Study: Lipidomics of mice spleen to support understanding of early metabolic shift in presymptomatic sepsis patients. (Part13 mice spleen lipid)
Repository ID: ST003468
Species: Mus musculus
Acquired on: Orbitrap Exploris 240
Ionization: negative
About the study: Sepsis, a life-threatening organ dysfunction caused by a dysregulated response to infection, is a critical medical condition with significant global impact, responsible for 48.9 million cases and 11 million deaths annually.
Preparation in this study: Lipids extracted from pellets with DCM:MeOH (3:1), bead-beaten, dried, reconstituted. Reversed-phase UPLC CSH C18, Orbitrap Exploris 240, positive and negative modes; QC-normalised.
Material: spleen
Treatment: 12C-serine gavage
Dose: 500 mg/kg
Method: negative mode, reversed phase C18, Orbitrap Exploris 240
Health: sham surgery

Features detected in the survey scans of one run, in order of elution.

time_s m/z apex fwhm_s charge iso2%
610 1076.091 1.2e5 11 1 -
611 1079.188 3.3e5 8 1 82
611 1100.088 2.2e5 11 1 -
611 1029.194 1.9e5 5 1 58
611 1092.058 1.5e5 11 1 64
612 898.578 7.5e5 11 1 15
612 876.145 6.2e5 8 1 46
612 215.868 4.6e5 73 - -
612 960.549 4.1e5 12 1 19
612 1007.165 3.7e5 10 1 75
612 803.105 3.1e5 9 1 64
612 820.562 2.5e5 12 1 48
612 1102.087 2.5e5 9 1 54
612 1072.094 2.4e5 11 1 109
612 1003.170 1.9e5 9 1 43
612 1036.117 1.7e5 9 1 96
612 1001.172 1.5e5 9 1 -
612 1136.065 1.1e5 11 1 -
612 1091.061 1.1e5 8 - -
612 875.145 6.6e5 9 - -
612 217.866 2.9e5 73 - -
612 1028.536 2.5e5 12 1 18
612 966.565 2.2e5 11 1 -
612 231.918 1.9e5 73 - -
612 1138.063 1.5e5 10 1 67
612 882.553 1.4e5 11 1 22
612 888.550 1.3e5 12 1 41
613 847.581 1.2e5 12 1 -
614 846.481 1.3e5 17 1 -
614 1096.523 1.2e5 12 1 26
614 313.968 1.2e5 40 - -
615 717.526 8.5e5 17 1 -
615 261.892 2.9e5 38 - -
615 229.921 2.8e5 73 - -
615 858.613 1.1e5 18 - -
616 784.511 1.7e5 17 - -
616 221.842 5.6e5 57 - -
617 857.610 3.4e5 21 - -
617 341.049 2.8e5 74 - -
617 263.889 1.8e5 38 - -
617 1140.154 1.8e5 9 - -
617 954.122 1.6e5 10 1 45
617 219.845 8.4e5 56 - -
617 953.121 1.6e5 9 - -
618 1199.030 1.4e5 10 - -
619 1139.153 1.7e5 9 - -
619 1141.153 1.6e5 9 1 33
619 750.325 1.2e5 9 1 96
620 1198.029 1.5e5 9 - -
620 1200.029 1.2e5 7 1 40
624 918.051 1.4e5 6 1 63
624 774.544 1.2e5 17 - -
624 818.569 1.2e5 9 - -
625 926.080 4.9e5 7 1 99
625 917.186 4.8e5 7 1 59
625 736.528 4.7e5 11 1 20
625 988.045 4.1e5 5 1 54
625 936.110 3.3e5 8 1 91
625 922.078 3.3e5 8 1 84
625 378.918 1.2e5 38 - -
625 903.152 3.3e5 7 1 73
625 986.046 3.0e5 6 1 -
625 1007.124 2.4e5 7 1 50
625 996.082 2.4e5 9 1 -
625 440.889 2.3e5 35 - -
625 1006.124 2.3e5 7 - -
625 1021.202 1.9e5 4 - -
625 1023.205 1.5e5 16 1 -
626 998.082 3.0e5 7 1 38
626 977.156 2.6e5 7 1 65
626 1208.168 1.3e5 13 - -
626 1089.125 1.2e5 7 - -
627 461.116 2.3e5 10 - -
627 1141.086 2.0e5 22 - -
627 310.931 1.8e5 38 - -
627 935.109 1.2e5 13 - -
627 570.846 1.1e5 36 - -
627 1129.110 1.9e5 5 1 -
628 727.107 2.7e5 10 1 47
628 1027.448 1.9e5 12 - -
628 763.568 1.5e5 6 - -
628 889.195 1.3e5 7 - -
629 1085.128 3.5e5 8 1 96
629 967.193 3.2e5 8 - -
629 1144.084 3.1e5 20 1 56
629 1102.117 2.1e5 16 - -
629 748.135 2.1e5 9 - -
629 932.107 1.9e5 8 1 92
629 1067.220 1.4e5 5 - -
629 1100.459 1.3e5 13 - -
629 891.195 1.2e5 4 - -
629 817.157 8.9e5 9 1 65
629 907.207 6.5e5 8 1 78
629 821.154 2.1e5 8 - -
629 1137.146 1.7e5 16 - -
629 954.458 1.6e5 13 - -
629 1071.146 1.5e5 12 - -
629 1184.126 1.5e5 18 1 -
629 1048.445 1.5e5 11 - -
629 1162.429 1.3e5 14 - -
629 1182.127 1.3e5 17 - -
629 956.455 1.2e5 10 - -
629 770.551 1.2e5 13 - -
629 970.439 1.1e5 14 - -
630 1165.124 5.7e5 14 - -
630 1176.151 4.2e5 12 - -
630 1147.198 2.8e5 12 - -
630 762.567 2.8e5 9 - -
630 1137.246 2.6e5 12 1 -
630 1140.082 2.5e5 24 - -
630 789.144 2.2e5 9 1 -
630 825.500 2.1e5 12 - -
630 789.612 2.0e5 8 1 -
630 1151.124 1.5e5 14 - -
630 1011.199 1.4e5 4 - -
630 914.472 1.2e5 5 - -
630 1061.231 1.2e5 7 - -
630 507.121 1.2e5 16 - -
630 830.544 1.2e5 11 - -
630 981.466 1.2e5 14 - -
631 1166.121 7.3e5 14 - -
631 1142.084 4.7e5 19 - -
631 1129.177 4.6e5 11 1 -
631 1168.118 3.8e5 14 - -
631 1032.469 3.1e5 14 1 -
631 1112.149 3.0e5 12 1 -
631 1139.235 3.0e5 14 - -
631 911.463 2.7e5 9 1 -
631 918.487 2.6e5 11 1 -
631 1103.117 1.8e5 17 - -
631 1068.220 1.4e5 5 - -
631 1052.250 8.9e5 11 - -
631 902.513 6.5e5 13 1 -
631 203.087 5.1e5 11 - -
631 1121.134 4.0e5 14 1 -
631 1026.451 3.5e5 11 - -
631 1094.441 3.3e5 11 1 -
631 1145.198 2.5e5 11 1 -
631 881.522 1.5e5 11 - -
631 1170.116 1.4e5 12 - -
631 1159.150 1.2e5 17 - -
631 972.515 1.1e5 11 - -
631 1071.216 1.1e5 7 - -
632 1164.123 6.7e5 14 - -
632 1054.248 4.6e5 11 1 -
632 864.505 4.4e5 11 - -
632 1175.151 3.6e5 12 - -
632 851.512 2.7e5 12 1 -
632 886.481 2.5e5 12 1 -
632 970.501 2.1e5 12 - -
632 1148.199 1.8e5 10 - -
632 1072.144 1.3e5 6 - -
632 955.459 1.3e5 12 - -
632 1087.250 1.1e5 11 - -
633 240.059 8.6e5 9 1 -
633 224.027 7.4e5 9 1 -
633 241.056 6.2e5 10 - -
633 824.497 4.4e5 10 - -
633 1027.391 1.8e5 4 - -
633 1133.124 1.6e5 12 1 -
633 1069.145 1.6e5 12 1 -
633 810.526 1.6e5 14 - -
633 803.195 1.5e5 6 - -
633 1106.031 1.5e5 3 - -
633 948.455 1.1e5 5 - -
633 227.493 1.1e5 11 - -
633 1093.440 1.1e5 12 - -
633 297.047 9.0e5 9 - -
633 1051.249 8.2e5 12 - -
633 225.025 5.6e5 8 - -
633 880.519 3.1e5 11 - -
633 1177.152 2.5e5 12 1 -
633 299.044 2.2e5 6 - -
633 826.497 2.1e5 10 - -
633 750.544 1.9e5 17 - -
633 928.516 1.8e5 15 - -
633 980.457 1.8e5 13 - -
633 892.483 1.7e5 13 - -
633 913.479 1.7e5 11 - -
633 201.071 1.5e5 7 - -
633 1138.147 1.3e5 16 - -
633 1193.158 1.3e5 8 - -
633 593.122 1.2e5 12 - -
634 1053.249 8.8e5 10 - -
634 1174.152 4.0e5 12 - -
634 850.500 3.2e5 12 - -
634 298.047 2.6e5 7 - -
634 1140.232 2.3e5 14 1 -
634 1158.147 1.4e5 14 - -
635 1122.175 3.0e5 6 1 -
635 1050.251 2.2e5 13 - -
635 1087.423 2.0e5 11 - -
635 1112.099 1.8e5 18 - -
635 1026.108 1.6e5 9 - -
635 1079.170 1.6e5 7 1 -
635 971.509 1.4e5 14 - -
635 948.507 1.3e5 12 - -
635 1059.231 1.3e5 14 - -
635 1110.177 1.2e5 11 - -
635 1027.170 3.3e5 7 - -
635 865.509 2.0e5 11 - -
635 957.465 1.6e5 12 1 -
635 1153.130 1.5e5 12 - -
635 954.124 1.2e5 10 - -
636 1167.121 5.9e5 13 - -
636 1069.218 2.2e5 12 1 39
636 203.074 1.7e5 12 - -
636 829.534 1.7e5 12 - -
636 343.994 1.6e5 12 - -
636 904.520 1.6e5 11 - -
637 596.102 2.3e5 7 1 30
637 1169.116 2.0e5 14 - -
637 1183.128 1.6e5 13 - -
637 1149.119 1.1e5 6 - -
638 1143.084 3.3e5 20 - -
638 1028.172 1.8e5 12 1 -
638 1129.111 1.8e5 13 - -
638 1154.133 1.1e5 5 - -
639 595.101 4.2e5 9 - -
639 774.544 1.1e5 8 - -
640 860.541 2.4e5 10 1 -
641 841.615 2.0e5 13 1 -
642 922.511 1.7e5 10 - -
642 304.914 7.0e5 216 - -
642 840.612 3.8e5 13 - -
642 893.155 3.2e5 12 1 -
642 875.144 1.4e5 11 1 87
643 966.195 3.3e5 12 1 51
643 965.194 3.1e5 12 - -
644 895.154 2.5e5 11 1 32
644 1147.089 1.2e5 9 1 80
647 584.526 1.5e5 10 1 -
647 1138.063 1.5e5 9 1 -
655 832.567 2.1e5 13 - -
655 988.046 1.2e5 9 1 58
655 818.592 1.5e5 21 - -
655 204.974 1.3e5 143 - -
655 996.077 1.1e5 11 - -
656 866.627 1.8e5 15 - -
657 777.343 1.9e5 11 - -
657 894.538 1.1e5 12 - -
658 743.139 2.4e5 11 1 59
658 786.369 2.1e5 9 1 65
658 705.512 1.3e5 9 1 -
659 778.338 4.2e5 10 1 38
659 878.514 1.2e5 9 1 -
659 776.340 4.2e5 10 - -
659 810.527 4.0e5 11 1 14
659 872.497 2.6e5 11 1 18
659 773.499 1.1e5 9 - -
660 856.606 7.7e5 13 1 14
660 940.484 1.3e5 12 1 25
660 1131.132 1.1e5 11 - -
661 769.557 1.2e5 18 - -
662 299.002 3.3e5 152 - -
663 256.955 5.6e5 143 - -
663 494.106 2.3e5 31 - -
663 953.122 2.1e5 13 1 87
663 1132.132 1.4e5 11 1 -
663 221.842 6.1e5 151 - -
663 880.501 3.0e5 12 1 19
664 210.950 6.6e5 106 - -
664 221.025 4.4e5 33 1 -
664 502.138 3.9e5 25 1 56
664 1071.166 3.4e5 9 1 87
664 512.166 2.1e5 23 1 35
664 818.531 5.0e5 11 1 17
664 493.242 4.0e5 29 1 -
664 842.528 2.5e5 11 1 -
664 904.503 1.7e5 13 1 -
664 948.488 1.7e5 12 1 -
664 886.519 1.6e5 11 - -
664 271.921 1.6e5 27 - -
664 308.908 1.5e5 54 - -
664 252.997 1.3e5 31 - -
665 346.018 1.7e5 25 - -
666 492.109 2.4e5 28 - -
666 239.903 1.1e5 43 - -
667 223.839 1.2e5 115 - -
667 926.570 1.1e5 14 - -
668 229.920 3.0e5 149 - -
668 229.874 2.3e5 143 - -
669 988.541 1.2e5 13 1 24
670 858.581 3.3e5 14 1 -
670 1140.155 1.5e5 21 - -
670 1025.161 6.3e5 19 1 99
670 261.892 2.9e5 151 - -
670 920.554 1.8e5 17 - -
671 780.565 1.5e5 15 1 41
672 1139.154 1.7e5 23 - -
672 664.309 1.6e5 10 1 -
673 341.049 2.5e5 151 - -
674 1141.154 1.5e5 25 - -
674 1198.030 1.3e5 11 - -
677 882.622 1.9e5 19 1 21
679 776.558 7.7e5 27 1 -
679 868.606 1.1e5 12 1 -
687 986.048 7.9e5 11 1 -
687 978.018 2.3e5 9 1 66
687 977.152 5.6e5 11 1 70
687 996.077 5.3e5 11 1 94
687 674.513 1.6e5 11 1 -
687 976.019 1.5e5 10 1 -
687 1010.128 1.4e5 11 1 91
688 743.139 5.3e5 11 1 62
688 949.157 1.2e5 11 1 67
688 1006.105 1.2e5 11 1 71
695 816.612 1.7e5 19 1 15
696 752.559 8.0e5 12 1 15
697 840.612 4.2e5 15 - -
699 841.615 2.2e5 14 - -
699 221.889 1.6e5 115 - -
707 768.516 1.1e5 15 1 -
708 836.543 1.4e5 11 - -
709 792.554 5.1e5 11 1 16
709 778.574 3.8e5 16 1 13
711 1029.158 1.3e5 19 - -
711 416.074 1.2e5 68 - -
712 352.854 1.2e5 3 - -
713 1028.160 2.1e5 21 - -
714 255.822 2.5e5 150 - -
719 257.819 2.5e5 151 - -
719 948.489 2.4e5 13 1 22
719 818.531 6.1e5 12 - -
719 886.518 2.1e5 12 1 18
720 880.501 4.0e5 12 1 18
721 882.622 4.0e5 14 1 -
721 819.534 3.1e5 12 1 -
722 808.502 1.2e5 12 - -
726 803.628 8.2e5 13 1 13
726 829.643 3.0e5 13 1 -
727 702.544 3.8e5 15 - -
727 844.547 1.2e5 12 1 -
727 816.612 1.2e5 14 1 -
727 1079.188 4.4e5 11 - -
727 1127.169 1.8e5 12 1 99
728 1011.200 8.0e5 11 1 88
728 1028.192 2.6e5 9 1 89
728 965.194 2.4e5 15 1 82
728 1001.171 1.7e5 11 1 -
728 893.155 1.6e5 11 1 83
728 780.554 2.0e5 11 1 17
728 1139.064 1.4e5 12 1 52
728 1004.170 1.4e5 11 1 -
729 726.544 2.6e5 24 1 -
729 1100.089 2.5e5 11 1 108
729 703.547 1.7e5 15 - -
729 1092.058 1.3e5 11 1 75
730 1080.191 4.2e5 11 1 59
730 1136.065 1.3e5 13 1 -
730 1003.170 1.8e5 11 - -
730 1104.084 1.4e5 11 1 -
731 263.889 2.0e5 149 - -
731 1138.063 1.8e5 11 - -
732 874.578 2.0e5 14 1 15
734 936.549 1.1e5 13 - -
736 1025.161 4.4e5 14 1 -
736 1028.157 2.7e5 9 1 -
742 239.949 7.0e5 4 - -
742 225.897 5.9e5 5 - -
742 352.853 4.5e5 3 - -
742 217.866 3.8e5 145 - -
742 205.988 2.7e5 3 - -
742 241.946 2.6e5 4 - -
742 231.918 2.3e5 143 - -
742 227.894 2.1e5 3 - -
742 231.931 2.0e5 5 - -
742 313.968 1.9e5 62 - -
742 303.939 1.9e5 121 - -
742 307.936 1.2e5 3 - -
743 205.840 5.8e5 115 - -
744 215.868 5.5e5 144 - -
744 209.834 2.0e5 114 - -
744 219.892 1.6e5 114 - -
744 305.936 1.2e5 125 - -
750 726.325 1.2e5 10 1 91
754 1040.229 1.5e5 11 1 -
754 1067.191 1.1e5 9 - -
754 726.544 4.5e5 13 1 -
754 923.646 3.2e5 13 1 19
754 1007.234 1.4e5 10 1 -
754 991.632 1.3e5 12 - -
754 845.630 1.2e5 13 1 39
754 1053.604 1.2e5 13 - -
755 1025.161 3.3e5 10 - -
755 1064.187 2.7e5 9 1 -
755 1139.153 1.4e5 13 1 -
755 1096.106 1.3e5 9 1 -
755 1060.159 1.2e5 10 - -
755 1068.201 1.2e5 10 1 -
756 1026.162 3.5e5 10 1 60
756 985.617 1.9e5 13 - -
756 1036.096 5.2e5 13 1 -
756 1106.140 1.2e5 10 - -
757 1034.098 3.2e5 14 1 -
757 1066.185 2.1e5 10 - -
757 1162.052 1.4e5 12 - -
757 1142.141 1.3e5 11 1 50
757 1070.205 1.2e5 10 1 -
757 1061.143 1.1e5 8 - -
